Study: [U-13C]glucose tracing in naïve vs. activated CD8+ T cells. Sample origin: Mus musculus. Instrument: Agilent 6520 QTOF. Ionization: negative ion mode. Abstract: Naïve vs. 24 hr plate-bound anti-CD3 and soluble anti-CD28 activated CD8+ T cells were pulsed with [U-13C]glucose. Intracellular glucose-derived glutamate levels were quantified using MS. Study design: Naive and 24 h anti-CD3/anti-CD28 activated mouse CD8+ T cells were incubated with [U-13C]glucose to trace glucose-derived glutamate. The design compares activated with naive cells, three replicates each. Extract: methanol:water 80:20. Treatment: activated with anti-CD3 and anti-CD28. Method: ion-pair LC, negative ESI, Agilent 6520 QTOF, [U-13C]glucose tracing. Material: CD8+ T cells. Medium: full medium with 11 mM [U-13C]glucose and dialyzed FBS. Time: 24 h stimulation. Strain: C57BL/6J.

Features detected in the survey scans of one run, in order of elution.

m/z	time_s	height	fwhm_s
636.784	395	4.6e3	2
192.023	395	4.4e3	2
756.741	395	2.9e3	2
61.021	395	2.9e3	3
201.071	395	2.5e3	2
876.701	395	2.5e3	2
1116.618	395	1.4e3	1
609.776	395	1.2e3	2
149.054	395	3.0e3	2
587.796	395	2.9e3	2
179.055	395	2.6e3	2
105.038	395	2.6e3	2
184.072	395	2.5e3	2
958.661	395	2.4e3	3
707.755	395	2.3e3	2
74.023	395	2.0e3	2
544.952	395	1.9e3	2
827.716	395	1.8e3	2
887.691	395	1.5e3	2
136.050	395	1.5e3	2
947.674	395	1.4e3	2
789.714	395	1.4e3	2
1007.655	395	1.4e3	1
154.062	395	1.2e3	2
566.932	395	1.2e3	2
620.768	395	4.7e3	4
740.726	395	4.3e3	3
527.816	395	3.2e3	2
222.048	395	3.0e3	1
378.142	395	2.9e3	1
538.805	395	2.9e3	3
860.686	395	2.6e3	2
446.977	395	2.2e3	2
380.852	395	2.0e3	2
778.724	395	1.8e3	2
882.670	395	1.3e3	2
669.759	395	1.3e3	2
729.739	395	1.2e3	2
898.677	395	1.2e3	3
784.693	395	1.2e3	2
500.810	395	4.0e3	5
299.067	395	4.0e3	2
762.709	395	2.8e3	2
642.751	395	2.1e3	4
658.764	395	2.1e3	4
549.799	395	1.7e3	2
522.793	395	1.5e3	4
980.642	395	1.4e3	2
448.839	396	1.6e3	5
328.879	396	1.6e3	5
396.861	396	1.2e3	4
134.865	396	2.2e3	6
394.845	396	1.5e3	5
352.902	396	2.8e3	4
266.905	397	2.8e3	5
132.867	397	2.2e3	6
412.027	397	1.5e3	4
114.992	397	1.2e3	4
154.928	397	4.2e3	5
226.979	397	1.6e3	2
306.898	397	2.4e3	5
132.945	397	1.5e3	7
396.855	398	1.3e3	2
426.856	398	2.2e3	4
274.886	398	1.8e3	5
156.925	398	1.6e3	5
322.913	398	1.3e3	4
404.875	398	2.8e3	5
374.884	398	1.3e3	4
254.926	398	3.3e3	5
248.963	398	2.1e3	5
102.956	398	1.2e3	4
214.932	399	1.5e3	5
180.973	399	1.4e3	4
361.095	400	2.3e3	1
647.861	400	1.5e3	2
407.945	400	3.8e3	2
507.929	400	2.0e3	2
217.036	400	1.4e3	2
236.015	400	1.2e3	2
133.012	400	1.2e3	2
214.033	400	4.1e3	2
387.971	400	3.5e3	2
505.924	400	3.4e3	2
527.903	400	2.4e3	2
112.018	400	1.8e3	3
114.016	400	1.6e3	2
168.027	400	1.6e3	2
576.981	400	1.5e3	2
291.999	400	1.4e3	2
206.007	400	1.3e3	2
529.909	400	1.3e3	2
270.016	401	4.5e3	2
457.020	401	2.7e3	2
249.040	401	2.4e3	3
289.993	401	2.2e3	2
204.004	401	2.0e3	2
216.039	401	1.9e3	2
459.028	401	1.8e3	2
389.977	401	1.7e3	2
409.953	401	1.6e3	2
179.055	401	1.6e3	3
578.988	401	1.3e3	1
291.001	401	1.3e3	2
269.014	401	4.2e3	2
337.061	401	4.1e3	2
271.021	401	2.3e3	3
201.069	401	1.8e3	2
345.085	401	1.7e3	3
359.045	401	1.3e3	1
394.156	401	1.3e3	2
461.037	401	1.2e3	2
343.080	401	1.2e3	2
322.103	401	3.1e3	2
339.069	401	3.1e3	2
341.076	401	2.4e3	2
435.037	401	1.7e3	2
437.045	401	1.6e3	2
340.074	401	1.5e3	2
342.079	401	1.4e3	2
321.100	401	3.6e3	2
569.981	401	1.4e3	1
665.954	401	1.3e3	1
323.108	401	1.2e3	2
448.018	402	4.5e3	1
103.059	402	4.5e3	4
545.994	402	3.0e3	1
450.023	402	2.9e3	1
104.063	402	2.8e3	4
567.975	402	2.4e3	1
497.093	402	1.6e3	2
452.028	402	1.5e3	1
152.062	402	1.2e3	3
132.048	402	3.0e3	4
105.066	402	2.5e3	4
431.060	402	1.8e3	2
501.105	402	1.4e3	2
333.073	402	1.4e3	2
332.071	402	3.3e3	2
427.036	402	3.0e3	2
131.047	402	3.0e3	5
779.089	402	2.1e3	2
777.081	402	1.8e3	2
133.051	402	1.6e3	4
679.108	402	1.4e3	2
683.118	402	1.4e3	2
331.066	402	2.9e3	2
757.108	402	2.0e3	4
681.110	402	1.8e3	1
663.142	403	3.5e3	2
129.038	403	1.8e3	4
272.089	403	3.1e3	3
314.096	403	2.4e3	3
288.067	403	2.0e3	3
274.096	404	1.6e3	3
653.122	404	1.5e3	2
290.072	404	1.2e3	4
406.060	404	3.3e3	4
755.100	404	1.4e3	3
433.094	404	1.3e3	2
404.053	404	4.8e3	3
315.084	404	2.3e3	3
408.065	404	1.7e3	3
248.037	405	4.8e3	2
431.060	405	2.6e3	1
450.023	405	2.1e3	3
667.960	405	1.8e3	2
550.007	405	1.4e3	2
643.972	405	1.4e3	1
192.023	405	3.8e3	14
268.011	405	3.4e3	3
665.953	405	2.5e3	2
270.018	405	1.6e3	4
269.014	405	1.5e3	3
785.913	405	1.2e3	2
448.018	406	2.9e3	3
387.974	406	1.2e3	3
385.964	406	2.1e3	4
287.986	406	1.8e3	2
236.023	406	4.7e3	3
203.067	406	2.1e3	3
567.976	406	1.8e3	3
287.086	406	1.3e3	3
186.038	406	3.8e3	3
576.804	406	2.3e3	6
239.028	407	1.7e3	2
232.940	407	1.2e3	2
74.025	407	2.5e3	3
119.045	407	2.0e3	3
259.089	407	1.9e3	2
357.969	407	1.8e3	2
696.764	407	1.4e3	6
456.846	407	3.2e3	7
154.928	407	2.1e3	5
134.866	408	1.4e3	7
283.058	408	1.3e3	5
347.931	408	2.0e3	3
467.888	408	1.5e3	2
227.972	408	4.6e3	3
198.917	408	3.8e3	5
132.946	408	1.4e3	5
434.864	408	4.8e3	6
205.990	408	3.0e3	2
63.962	408	1.2e3	2
957.972	409	1.7e3	6
124.007	409	2.0e3	7
674.781	409	1.4e3	6
554.823	409	3.1e3	6
226.980	409	1.7e3	4
982.990	409	1.3e3	4
210.963	410	3.3e3	7
119.036	410	1.7e3	3
132.867	410	1.5e3	6
254.999	411	4.8e3	7
364.117	411	1.7e3	2
200.017	411	1.7e3	2
273.970	411	1.3e3	7
349.966	411	1.2e3	6
335.130	411	3.4e3	7
371.948	411	3.2e3	6
252.992	411	3.2e3	6
256.001	411	2.2e3	2
373.954	411	1.9e3	6
324.094	411	1.2e3	7
231.010	411	2.3e3	6
491.906	411	1.2e3	5
234.020	412	2.2e3	5
411.021	412	2.0e3	5
374.959	412	1.3e3	5
431.005	412	1.3e3	5
409.015	412	2.7e3	5
444.075	412	1.5e3	4
412.024	412	1.3e3	5
117.013	413	4.6e3	3
407.008	413	2.5e3	5
410.018	413	2.3e3	5
446.082	413	1.7e3	4
447.085	413	1.6e3	3
71.014	413	1.3e3	3
393.929	413	1.2e3	4
91.050	413	3.0e3	3
312.045	413	1.6e3	4
89.043	413	4.1e3	3
118.016	413	2.9e3	3
116.021	413	2.8e3	3
445.078	413	1.8e3	4
448.086	413	1.4e3	3
114.018	413	4.1e3	5
294.073	413	2.9e3	5
119.030	413	1.7e3	3
256.003	414	1.9e3	5
311.038	414	1.4e3	2
275.090	414	1.8e3	2
277.095	414	1.4e3	2
276.102	414	4.5e3	6
267.072	414	3.4e3	6
314.119	414	1.2e3	2
233.016	414	4.4e3	5
263.078	414	1.6e3	2
261.072	415	2.6e3	3
333.121	415	1.4e3	3
134.866	416	1.6e3	4
955.973	416	3.9e3	3
146.046	416	2.2e3	2
269.976	416	2.2e3	2
200.019	416	1.8e3	4
226.981	416	1.4e3	3
345.011	416	1.3e3	2
132.869	416	1.2e3	3
164.957	416	2.5e3	2
210.963	416	2.1e3	4
428.041	416	2.0e3	2
982.991	416	1.4e3	3
132.867	416	1.3e3	4
233.077	416	1.3e3	2
148.053	416	1.2e3	3
426.035	417	3.2e3	2
216.018	417	2.0e3	3
328.057	417	1.6e3	1
330.063	417	1.2e3	2
455.024	417	1.4e3	1
956.971	417	1.2e3	3
617.130	417	2.5e3	1
566.156	417	2.3e3	1
265.020	417	2.3e3	1
392.109	417	2.1e3	1
213.049	417	2.1e3	1
568.162	417	2.0e3	1
456.131	417	4.1e3	2
305.078	417	2.7e3	1
295.050	417	1.5e3	1
548.187	418	1.8e3	4
454.118	418	1.3e3	2
544.175	418	4.8e3	7
405.143	418	4.4e3	4
133.031	418	1.4e3	3
128.040	419	1.4e3	3
241.091	419	1.2e3	4
1158.095	420	4.0e3	7
313.112	420	2.0e3	3
448.127	421	2.0e3	4
479.188	421	1.9e3	8
113.989	423	1.9e3	3
107.045	423	3.6e3	3
427.149	423	3.1e3	2
106.042	423	2.0e3	3
428.118	423	1.7e3	2
424.095	423	1.3e3	2
105.038	423	2.7e3	3
411.105	423	2.7e3	6
74.025	423	1.3e3	3
422.090	423	1.2e3	2
364.115	423	1.2e3	3
513.147	424	3.5e3	10
343.996	424	1.2e3	3
167.996	425	1.8e3	2
248.054	425	4.3e3	5
250.063	425	2.1e3	3
248.052	425	4.0e3	5
247.056	425	2.8e3	2
500.174	425	1.7e3	10
511.142	425	1.2e3	2
428.110	425	1.3e3	2
171.005	426	2.2e3	6
249.062	426	1.6e3	4
1017.332	426	1.3e3	4
773.227	426	1.2e3	5
210.963	427	1.3e3	5
634.276	427	1.5e3	3
617.128	427	4.8e3	2
295.050	427	1.8e3	2
877.204	427	1.6e3	1
634.283	427	1.3e3	2
651.207	427	1.2e3	2
181.027	428	1.9e3	3
359.041	428	1.4e3	2
168.042	428	2.4e3	4
545.168	428	2.1e3	1
181.029	428	2.1e3	2
477.004	428	1.7e3	2
271.987	428	1.2e3	2
194.944	428	2.9e3	3
439.105	428	1.7e3	2
405.037	428	1.5e3	2
300.095	428	1.3e3	2
226.980	428	1.3e3	4
216.922	428	1.6e3	2
247.055	429	3.3e3	3
189.004	429	2.0e3	2
473.161	429	1.8e3	2
614.150	429	1.7e3	1
498.204	429	2.7e3	2
199.033	429	3.1e3	5
499.200	429	1.4e3	3
905.363	430	1.8e3	2
425.143	430	1.6e3	3
402.165	430	2.0e3	3
565.219	430	1.2e3	1
822.326	431	4.5e3	2
559.203	431	3.5e3	2
868.276	431	3.4e3	3
562.212	431	3.3e3	2
874.292	431	2.8e3	3
809.288	431	2.8e3	2
605.192	431	1.8e3	3
611.174	431	1.3e3	3
602.181	431	3.6e3	2
431.119	431	2.1e3	4
806.275	431	1.8e3	2
812.296	431	1.4e3	2
373.098	431	4.6e3	4
297.079	431	3.5e3	3
405.173	431	1.3e3	4
422.059	432	2.3e3	3
425.069	432	1.2e3	3
452.047	432	1.2e3	4
474.028	433	1.7e3	3
452.052	433	1.3e3	3
176.935	434	2.6e3	6
229.038	434	1.5e3	2
247.055	434	2.1e3	2
323.033	434	1.8e3	5
306.081	434	1.9e3	2
252.002	435	3.1e3	4
252.060	435	1.4e3	3
198.917	435	1.4e3	4
164.956	435	4.5e3	6
194.946	435	4.0e3	6
210.963	435	1.5e3	7
335.121	435	1.4e3	3
114.993	435	1.4e3	8
154.927	435	1.4e3	5
273.984	435	1.3e3	3
222.012	435	1.3e3	3
133.028	435	1.2e3	3
234.028	436	2.5e3	7
314.903	436	1.3e3	4
216.925	436	3.4e3	5
226.981	436	1.6e3	5
328.045	437	3.5e3	4
